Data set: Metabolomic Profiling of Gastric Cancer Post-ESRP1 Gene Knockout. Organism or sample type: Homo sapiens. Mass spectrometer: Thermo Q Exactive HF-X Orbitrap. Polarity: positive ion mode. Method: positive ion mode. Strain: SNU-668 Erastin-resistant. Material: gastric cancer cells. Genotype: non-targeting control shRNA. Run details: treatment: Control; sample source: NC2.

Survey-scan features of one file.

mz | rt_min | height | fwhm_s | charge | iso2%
102.0915 | 0.01 | 6.5e6 | 1 | - | -
81.0703 | 0.01 | 2.9e6 | 19 | - | -
256.2628 | 0.01 | 1.0e6 | 22 | 1 | -
100.0246 | 0.02 | 5.5e6 | 4 | - | -
282.2784 | 0.02 | 5.4e6 | 24 | - | -
98.5123 | 0.02 | 2.2e6 | 10 | - | -
154.9900 | 0.02 | 1.0e6 | 17 | - | -
182.9848 | 0.02 | 5.5e6 | 23 | - | -
91.5427 | 0.02 | 1.7e6 | 16 | - | -
280.2627 | 0.02 | 1.0e6 | 20 | - | -
94.0454 | 0.03 | 1.0e7 | 1 | - | -
120.0236 | 0.04 | 1.1e6 | 23 | - | -
74.0605 | 0.04 | 2.5e6 | 6 | - | -
195.1012 | 0.05 | 2.6e6 | 24 | - | -
89.0713 | 0.05 | 1.0e6 | 25 | - | -
102.0916 | 0.05 | 8.5e6 | 4 | - | -
283.2818 | 0.05 | 1.2e6 | 24 | - | -
85.0782 | 0.05 | 8.9e5 | 11 | - | -
94.0454 | 0.06 | 9.9e6 | 5 | - | -
85.1015 | 0.06 | 1.7e6 | 6 | - | -
202.0157 | 0.07 | 1.7e6 | 23 | - | -
279.1584 | 0.08 | 4.4e6 | 24 | - | -
83.0689 | 0.08 | 1.0e6 | 24 | - | -
184.0835 | 0.08 | 8.3e5 | 24 | - | -
100.0246 | 0.09 | 6.0e6 | 7 | - | -
83.0859 | 0.09 | 4.8e6 | 5 | - | -
142.0711 | 0.09 | 2.8e6 | 19 | - | -
114.0914 | 0.09 | 7.2e6 | 16 | - | -
224.1276 | 0.09 | 3.8e6 | 25 | 1 | -
84.0671 | 0.11 | 1.5e6 | 4 | - | -
94.0454 | 0.12 | 9.6e6 | 13 | - | -
85.1015 | 0.12 | 1.7e6 | 19 | - | -
86.0604 | 0.12 | 8.7e5 | 24 | - | -
88.0761 | 0.13 | 7.5e6 | 2 | - | -
88.0761 | 0.15 | 6.5e6 | 4 | - | -
249.1843 | 0.15 | 1.9e6 | 25 | - | -
110.0088 | 0.16 | 1.0e7 | 3 | - | -
105.0035 | 0.16 | 5.4e6 | 11 | - | -
73.0474 | 0.17 | 3.4e6 | 4 | - | -
95.0494 | 0.17 | 1.0e6 | 10 | - | -
